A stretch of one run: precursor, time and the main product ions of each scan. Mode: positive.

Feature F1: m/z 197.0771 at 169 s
**less abundant (10–30 %)** 87.9438 128.0145 133.0636 174.9682 179.1300
**abundant (> 30 %)** 197.0745

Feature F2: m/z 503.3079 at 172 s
**less abundant (10–30 %)** 181.0413 187.0058 216.0811 239.0894 255.1212 257.1019 269.1693 301.0837 303.1224 307.1559 314.9467 325.0999 327.2121 422.0526 447.1862
**abundant (> 30 %)** 89.0579 133.0830 177.1062 180.1058 283.1790 307.0837 503.3104

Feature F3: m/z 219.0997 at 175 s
**less abundant (10–30 %)** 87.0503 158.0727 160.0530 170.0656 201.0957
**abundant (> 30 %)** 159.0796 174.0639 177.0959 189.0933

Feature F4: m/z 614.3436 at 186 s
**low abundance (≤ 10 %)** 157.0882 177.0481 198.0944 229.9167 243.0714 253.1218 278.1187 295.1570 339.0775 367.2132 369.2329 375.1379 409.1491 435.1611 438.1540 445.1527 477.0266 484.9944 551.1877 551.2607
**less abundant (10–30 %)** 181.0489
**abundant (> 30 %)** 614.3450

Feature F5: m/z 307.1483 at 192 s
**low abundance (≤ 10 %)** 97.0654 101.0598 108.0867 111.0810 139.1115 157.0537 169.0794 185.0599 193.1602 204.1151 233.0810 249.1072 253.1058 263.0555 271.1703 291.0728 291.1675 305.1092 305.1384 305.2089
**abundant (> 30 %)** 307.1524

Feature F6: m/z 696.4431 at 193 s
**low abundance (≤ 10 %)** 89.0615 157.0859 266.9884 271.1102 323.1484 337.2065 541.0738
**less abundant (10–30 %)** 131.0740 161.0608 177.1109 225.1085 285.0675 294.1465 357.1468 383.1976 434.2361 453.9501 507.1829 679.4101 680.4036
**abundant (> 30 %)** 133.0863 696.4458

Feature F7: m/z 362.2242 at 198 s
**low abundance (≤ 10 %)** 131.0727 132.0723 161.1158 175.0947 179.0638 191.1009 199.1311 219.1460 327.1837
**less abundant (10–30 %)** 127.0753 134.0888 135.0876 161.0579 167.0809 178.1190 221.1385 273.1748 283.1692 309.2049
**abundant (> 30 %)** 89.0611 133.0874 177.1122

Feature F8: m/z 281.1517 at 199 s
**less abundant (10–30 %)** 141.1382 158.9851 159.1130 219.1045 263.1100 263.1582
**abundant (> 30 %)** 93.0716 97.1045 107.0485 116.9829 133.0612 147.0827 175.1075 176.0837 187.1153 189.0467 207.0346 223.0863 264.1601 268.0502 268.0991

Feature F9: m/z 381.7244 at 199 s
**less abundant (10–30 %)** 115.0753 137.0731 147.0986 154.0520 182.0883 183.1009 210.1162 243.1161 259.0590 283.1672 323.1763 347.1819 363.1846 375.2045 379.1948 380.1983
**abundant (> 30 %)** 89.0610 133.0841 144.0642 262.1390 365.2081 380.1746

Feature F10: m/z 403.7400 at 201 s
**less abundant (10–30 %)** 109.0632 125.0591 161.0561 175.1149 253.1410 265.1584 305.1544 327.1320 351.2215 361.1421 367.2495 384.2362 384.7307 385.2292 395.7269 401.1873
**abundant (> 30 %)** 89.0606 123.0415 133.0828 177.1134 211.0920 217.1026

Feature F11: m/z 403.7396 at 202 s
**less abundant (10–30 %)** 181.0441 213.1073 243.0701 253.1368 284.1746 321.2452 345.1643 360.2061
**abundant (> 30 %)** 89.0583 131.0701 133.0841 136.0855 177.1081 178.1111 232.1179 277.1639 328.1699 359.0316 384.2180 387.2532 391.1724 395.2203

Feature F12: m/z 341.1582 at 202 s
**less abundant (10–30 %)** 141.0484 141.0865 143.1052 157.0693 162.0680 167.0169 197.0778 201.9882 237.0167 253.0778 255.1830 279.1939 281.1806 295.1701 305.1885 306.1402 307.1610 324.1888
**abundant (> 30 %)** 154.0685 169.0522 181.0483 339.1777

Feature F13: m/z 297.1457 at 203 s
**less abundant (10–30 %)** 109.0649 134.0658 143.1006 159.1184 191.1008 197.1287 211.1308 232.0938 234.1289 237.0941 250.1014 269.0211 281.1666 295.1464
**abundant (> 30 %)** 99.0802 107.0461 133.0672 145.0888 149.1369 279.1490 281.1249 297.1426

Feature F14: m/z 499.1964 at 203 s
**low abundance (≤ 10 %)** 134.0856 182.0515 184.1036 195.1189 210.1602 230.0892 251.0695 268.1042 343.1182 345.0794 347.0965 393.1758 399.1039 403.2156 412.2113 437.0886 453.9592 479.2599
**less abundant (10–30 %)** 181.0511 183.0812 349.1951
**abundant (> 30 %)** 499.1999

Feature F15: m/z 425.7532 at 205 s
**abundant (> 30 %)** 89.0578 102.0689 131.0577 133.0849 134.0877 145.0983 153.0618 175.0975 177.1124 179.1170 196.0906 233.0749 252.0920 257.0285 262.0232 273.0359 311.2143 375.1809 390.2906 409.1705 417.2373 425.7494

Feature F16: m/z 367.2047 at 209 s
**low abundance (≤ 10 %)** 149.1312 181.0529 203.1048 207.1392 213.0105 226.0925 227.1301 247.0888 252.1194 257.1211 268.1649 271.1073 291.1522 293.1310 309.1566 309.9849 347.1770
**less abundant (10–30 %)** 121.0684 281.1165
**abundant (> 30 %)** 251.1255 365.1988 367.2083

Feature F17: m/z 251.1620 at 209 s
**low abundance (≤ 10 %)** 134.0545 223.1487 235.1348
**abundant (> 30 %)** 251.1628

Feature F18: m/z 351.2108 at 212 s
**low abundance (≤ 10 %)** 113.9566 169.0974 184.0744 189.1258 197.1221 199.0744 205.0092 208.1378 217.1227 249.1456 291.0431 299.1647 316.2059 325.1271 333.1179 349.1885 349.2068
**less abundant (10–30 %)** 235.0922 250.1214 293.1692 349.1526
**abundant (> 30 %)** 351.2096

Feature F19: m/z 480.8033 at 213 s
**low abundance (≤ 10 %)** 90.0657 123.0785 131.0679 134.0867 161.1364 175.0948 177.0469 179.1275 222.1379 246.1353 287.1834 327.2022 449.1628 472.7852
**less abundant (10–30 %)** 177.1149 178.1131 195.1195 221.1376 283.1831 479.2676
**abundant (> 30 %)** 89.0597 133.0855

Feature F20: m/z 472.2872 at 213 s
**low abundance (≤ 10 %)** 91.0674 102.0675 131.0722 164.1014 175.0884 178.1136 199.1236 203.1292 239.1461 243.1513 248.9544 284.1854 415.2525
**less abundant (10–30 %)** 155.1024 221.1371 222.1397 265.1580 283.1758 309.1932
**abundant (> 30 %)** 89.0624 133.0871 177.1114

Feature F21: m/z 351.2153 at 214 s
**low abundance (≤ 10 %)** 191.0734 195.1007 197.0822 199.1454 207.0994 209.1280 218.1164 235.0948 255.0965 260.9656 265.1757 267.1245 278.1122 294.1289 294.1840 300.9233 305.1703 314.1783 317.1312 335.1628 349.1993
**abundant (> 30 %)** 351.2127

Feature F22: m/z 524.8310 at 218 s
**low abundance (≤ 10 %)** 87.0453 90.0634 131.0663 175.0958 177.0849 178.1168 195.1240 210.1181 239.1476 243.1264 351.1562 353.2170 397.2489
**less abundant (10–30 %)** 166.0900 181.0432 199.1215 221.1347 283.1742 349.1765
**abundant (> 30 %)** 89.0597 133.0859 177.1111

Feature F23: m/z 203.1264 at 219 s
**low abundance (≤ 10 %)** 159.0039
**less abundant (10–30 %)** 100.0465 107.0869 139.1057 185.1080 189.0072
**abundant (> 30 %)** 203.1240

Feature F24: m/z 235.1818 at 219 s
**abundant (> 30 %)** 86.1009 159.1166 192.0267 198.0379

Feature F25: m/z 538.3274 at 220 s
**low abundance (≤ 10 %)** 327.2057 349.1902 383.1207 399.2575 535.3385
**less abundant (10–30 %)** 87.0488 117.0896 131.0691 134.0899 158.0980 173.1438 221.1368 228.9115 243.1456 265.1665 309.1971 351.2124 441.2632 538.3286
**abundant (> 30 %)** 89.0616 133.0864 177.1103

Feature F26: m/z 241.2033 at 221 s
**low abundance (≤ 10 %)** 207.0997 220.1199
**less abundant (10–30 %)** 95.0928
**abundant (> 30 %)** 123.1224 125.0938 140.1419 163.0776 166.9875 180.0191 182.1623 207.0103 241.2035

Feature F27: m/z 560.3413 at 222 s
**low abundance (≤ 10 %)** 113.0568 131.0715 134.0918 175.0978 193.1088 199.1196 217.1044 266.1903 284.1387 307.1688 327.2031 367.0817 435.0772 513.1302
**less abundant (10–30 %)** 87.0426 89.0634 164.1026 178.1147 221.1402 283.1758
**abundant (> 30 %)** 133.0874 177.1122

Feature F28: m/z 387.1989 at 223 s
**low abundance (≤ 10 %)** 121.0670 133.0835 153.0916 170.0463 175.0981 178.0990 179.1306 203.1095 215.0048 237.0781 237.1272 279.1055 303.0924 333.1722 334.1317 351.2259 353.1932 385.2252
**less abundant (10–30 %)** 89.0577 143.1118 177.1102
**abundant (> 30 %)** 387.2004

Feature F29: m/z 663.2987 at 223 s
**less abundant (10–30 %)** 167.0721 167.1043 177.1101 187.1190 189.0859 273.1074 274.0667 277.0959 302.1502 337.1993 345.1162 355.0516 367.1761 487.1596
**abundant (> 30 %)** 139.0715 157.0839 181.0473 301.1279 327.1533 328.1618 343.0979 345.1643

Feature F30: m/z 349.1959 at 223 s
**low abundance (≤ 10 %)** 95.0493 149.1252 167.9886 183.1046 205.0271 229.0264 254.1519 255.0959 259.0350 266.0788 267.1613 271.0367 291.1572 294.0493 307.1399 315.1950 330.2301 331.1834 332.1908 347.1392 347.1963
**abundant (> 30 %)** 349.1960

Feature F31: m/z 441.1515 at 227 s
**low abundance (≤ 10 %)** 133.0841 181.0813 438.2551 438.3027
**less abundant (10–30 %)** 123.0425 153.0872 167.1096 177.1174 191.1331 222.1459 227.0648 231.0311 239.1644 287.1193 293.1555 303.0870 336.1503 339.1208 427.2232 439.2267 439.2570
**abundant (> 30 %)** 441.1562

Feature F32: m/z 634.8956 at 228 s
**low abundance (≤ 10 %)** 87.0463 99.0437 182.0887 243.1631 267.1765 282.1943 287.1730 308.1905 309.1888 437.2499 441.2617
**less abundant (10–30 %)** 113.0602 178.1156 210.1153 221.1317 239.1418 243.1177 371.2276 634.8868
**abundant (> 30 %)** 89.0603 133.0869 177.1123

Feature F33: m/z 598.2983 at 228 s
**low abundance (≤ 10 %)** 87.0459 105.1075 108.0202 130.0701 133.0804 167.0432 185.0750 191.0713 207.0679 215.1040 255.0813 262.0641 281.1540 283.0941 284.1322 337.1280 339.1271 354.1988 359.1486 473.1086
**abundant (> 30 %)** 184.0736 598.2985

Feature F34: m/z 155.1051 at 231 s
**low abundance (≤ 10 %)** 95.0487 99.0455 108.0848 113.9645 119.0876
**less abundant (10–30 %)** 99.0808 109.1037 137.0964
**abundant (> 30 %)** 155.1046

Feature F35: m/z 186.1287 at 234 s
**low abundance (≤ 10 %)** 117.0748 123.0443 164.1091
**less abundant (10–30 %)** 127.1004 145.1024 168.0856
**abundant (> 30 %)** 163.1145 181.1239 186.1275

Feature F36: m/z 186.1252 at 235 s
**low abundance (≤ 10 %)** 77.0064 93.0364 95.0173 95.0395 127.0364 147.0856 149.1310 158.0615 161.9782 162.0006 168.0988 182.1287
**less abundant (10–30 %)** 145.1077 164.1154
**abundant (> 30 %)** 163.1144 181.1264 186.1286

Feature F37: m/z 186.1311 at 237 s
**low abundance (≤ 10 %)** 89.0419 99.0661 143.0948 145.1016 164.1151 167.1074 181.0162 181.9494 182.1303
**less abundant (10–30 %)** 127.0928
**abundant (> 30 %)** 163.1131 181.1241 186.1292

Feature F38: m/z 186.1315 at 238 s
**low abundance (≤ 10 %)** 127.0892 163.9371
**less abundant (10–30 %)** 122.0661 139.1096 145.1012 164.1183 169.0855 182.1202
**abundant (> 30 %)** 163.1120 181.1231 186.1294

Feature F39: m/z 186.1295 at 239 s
**low abundance (≤ 10 %)** 94.0350
**less abundant (10–30 %)** 83.0870 115.9989 164.1120
**abundant (> 30 %)** 127.0892 145.1034 163.1122 181.1236 186.1277

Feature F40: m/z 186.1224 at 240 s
**low abundance (≤ 10 %)** 99.0613 107.0520 115.9981 121.0700 145.1036 145.1932 165.1127 165.9548 173.0488 177.0449 180.0183 182.1260
**less abundant (10–30 %)** 127.0922 164.1176
**abundant (> 30 %)** 163.1129 181.1227

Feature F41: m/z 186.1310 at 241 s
**low abundance (≤ 10 %)** 95.0146 97.9935 120.9187 121.0681 127.0896 143.0844 165.1121
**less abundant (10–30 %)** 145.1040 181.1244
**abundant (> 30 %)** 163.1134 164.1156 186.1330

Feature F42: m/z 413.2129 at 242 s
**less abundant (10–30 %)** 151.0755 167.1011 203.0950 212.1251 231.1207 239.1317 247.0918 265.1367 291.1135 310.1120 327.1843 331.2196 343.1228 359.2491 361.1629 377.2314 411.1877 411.2351 411.2649
**abundant (> 30 %)** 89.0560 230.0844 413.2182

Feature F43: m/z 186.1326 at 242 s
**low abundance (≤ 10 %)** 99.0637 117.9291
**less abundant (10–30 %)** 99.0803 127.0937 128.0915 140.9971 146.1083 179.0406 182.1318
**abundant (> 30 %)** 145.0993 163.1126 164.1150 181.1252

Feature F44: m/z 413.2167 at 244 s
**low abundance (≤ 10 %)** 125.0973 297.0405 311.2125 313.0496 341.2381 368.2509 377.2276 397.2388
**less abundant (10–30 %)** 112.0798 155.0807 159.1167 167.1061 177.1264 187.0881 195.0988 230.8706 245.1434 270.0700 379.2486 395.1613 411.1740
**abundant (> 30 %)** 413.2132

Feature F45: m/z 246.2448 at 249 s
**low abundance (≤ 10 %)** 80.9256 123.0829 141.1256 174.9961 193.0102 210.0361 211.1268 228.2267 230.2428
**less abundant (10–30 %)** 176.1534
**abundant (> 30 %)** 246.2421

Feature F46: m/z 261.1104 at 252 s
**abundant (> 30 %)** 149.7356 176.9646 236.9423

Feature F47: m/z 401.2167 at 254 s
**less abundant (10–30 %)** 161.1269 193.1216 195.1022 221.1562 225.1224 251.1593 273.1987 284.1010 327.1206 328.1531 328.1875 347.2273 365.1853 383.2481 386.2013 392.2583
**abundant (> 30 %)** 97.1015 165.1197 178.1088 250.0660 399.2685 401.2119

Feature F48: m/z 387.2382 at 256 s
**less abundant (10–30 %)** 125.0596 131.9740 161.0702 162.0696 165.0932 173.1284 184.1640 209.0538 227.1258 267.1511 307.1905 308.0988 310.1702 312.1055 327.1823 351.1564 351.2118 368.0080 369.1880 369.2578 385.0951
**abundant (> 30 %)** 387.2330

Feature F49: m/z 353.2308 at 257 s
**low abundance (≤ 10 %)** 197.0212
**less abundant (10–30 %)** 95.0885 102.1055 134.1032 168.1059 179.1374 236.1304 283.1777 293.1650 305.1866 326.9145 333.2023 333.2690 336.2403
**abundant (> 30 %)** 351.2184 353.2352

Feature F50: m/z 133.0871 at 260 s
**abundant (> 30 %)** 81.9565 86.0605 86.0950 87.1027

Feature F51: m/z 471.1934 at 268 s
**less abundant (10–30 %)** 152.0569 199.1224 231.1270 233.0667 239.1513 271.1389 283.1804 301.1006 302.1007 347.1477 347.1713 354.2275 393.2007 435.3209 455.2201
**abundant (> 30 %)** 89.0587 133.0845 177.1110 221.1374 227.0616 245.0682 471.1910

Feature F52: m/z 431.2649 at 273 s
**low abundance (≤ 10 %)** 85.0648 133.0869 139.1103 177.0477 180.9713 227.1203 237.1068 239.1643 280.1257 300.1353 313.3128 335.2556 371.2308 396.2130 411.2503 413.2250 413.2813 415.1151 415.2379
**less abundant (10–30 %)** 265.1505 416.2270
**abundant (> 30 %)** 431.2589

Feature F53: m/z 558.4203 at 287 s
**less abundant (10–30 %)** 140.0650 177.1098 187.2387 207.1051 221.1419 285.1807 299.1431 322.2538 349.2556 455.1901 496.3101 508.2994 540.2758
**abundant (> 30 %)** 117.0945 133.0867 175.1308 176.1345 251.1830 291.2170 387.1956 541.3972 558.4277

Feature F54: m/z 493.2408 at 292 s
**low abundance (≤ 10 %)** 84.0547 107.0866 155.0066 157.1026 163.0696 186.1347 191.1428 213.0876 249.1094 267.1177 279.1361 283.1893 303.1474 305.1348 329.2086 373.1514 455.3338 459.1327 475.3049 491.3119
**less abundant (10–30 %)** 167.0418
**abundant (> 30 %)** 493.2385

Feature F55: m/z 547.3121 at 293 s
**less abundant (10–30 %)** 151.0558 165.0988 175.0935 213.1076 325.1234 359.1955 387.2492 388.2020 474.3826 497.2787 511.2779 512.3030 521.3279 528.3026 540.0048
**abundant (> 30 %)** 177.1126 245.1325 341.1903 355.2027 387.2057 401.2181 529.2977

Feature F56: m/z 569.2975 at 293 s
**low abundance (≤ 10 %)** 89.0609 90.0658 116.0749 140.0630 151.1145 177.0449 177.1090 192.0045 226.1488 227.1669 245.1364 280.1218 381.1792 395.2074 399.2223 415.2312 459.2818 567.2888 567.3477
**less abundant (10–30 %)** 133.0843 566.3180
**abundant (> 30 %)** 569.2925

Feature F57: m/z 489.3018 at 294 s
**low abundance (≤ 10 %)** 166.0962 261.0362 327.2167 339.1545 345.1609 470.3028
**less abundant (10–30 %)** 121.0998 137.0919 145.1003 171.1335 223.1661 225.1221 237.1104 268.2656 283.0865 347.1499 347.1832 360.2440 417.3025 451.3286 487.3133
**abundant (> 30 %)** 489.3005

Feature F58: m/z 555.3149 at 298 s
**low abundance (≤ 10 %)** 109.1037 131.0768 175.0739 175.1034 189.1073 237.1179 239.1663 275.1340 288.1568 309.2099 350.2072 351.2556 367.2025 397.2346 399.1994 471.0114 495.3173
**less abundant (10–30 %)** 173.1272 381.2271 523.3645 553.3259
**abundant (> 30 %)** 555.3134

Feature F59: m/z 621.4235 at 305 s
**low abundance (≤ 10 %)** 225.9368 229.9222 243.1482 247.9325 267.9404 287.9489 289.9413 291.9453 292.9244 331.9576 393.9673 413.9691 415.9667 455.9613 475.9896 477.9906 541.0186 558.0309 583.3379 619.3930
**less abundant (10–30 %)** 540.0045
**abundant (> 30 %)** 621.4191

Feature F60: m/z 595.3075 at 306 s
**low abundance (≤ 10 %)** 133.0864 135.1141 157.1045 195.0942 253.1473 283.0805 332.2623 363.2079 391.2105 394.2030 407.1989 409.1560 435.1914 435.2260 437.1944 558.3614 579.3340
**less abundant (10–30 %)** 209.0829 409.2192 592.3097 593.3278
**abundant (> 30 %)** 595.3132

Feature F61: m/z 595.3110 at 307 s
**low abundance (≤ 10 %)** 99.0418 140.0686 153.0947 167.0646 175.1299 183.0965 207.1009 224.0906 241.0766 243.0407 253.0094 263.1443 277.1180 317.1883 351.1925 387.2345 416.2419 442.2448 593.3209
**less abundant (10–30 %)** 173.1118 409.2167
**abundant (> 30 %)** 595.3104

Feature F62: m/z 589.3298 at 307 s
**less abundant (10–30 %)** 89.0614 133.0854 189.1088 213.1112 245.1440 365.1973 383.2134 384.2188 399.2104 413.2193 415.2461 416.2386 417.2453 553.2990 554.3002 555.3254 572.3340 573.3270 587.3501
**abundant (> 30 %)** 227.1258 401.2130 571.3141

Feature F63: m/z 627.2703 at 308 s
**less abundant (10–30 %)** 89.0592 109.0672 155.0983 175.1062 201.1650 227.0585 228.1329 245.0749 297.1609 319.0949 327.1884 381.1744 409.2269 440.1744 453.1915 457.1725 471.1831 595.3420 625.3251
**abundant (> 30 %)** 439.1645 625.3632 627.2704

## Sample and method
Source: Homo sapiens
Acquired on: maXis
Preparation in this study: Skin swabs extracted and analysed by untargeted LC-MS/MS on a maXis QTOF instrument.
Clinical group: psoriasis
Material: skin swab
Dataset: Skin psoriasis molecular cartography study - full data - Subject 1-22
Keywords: Skin, Psoriasis
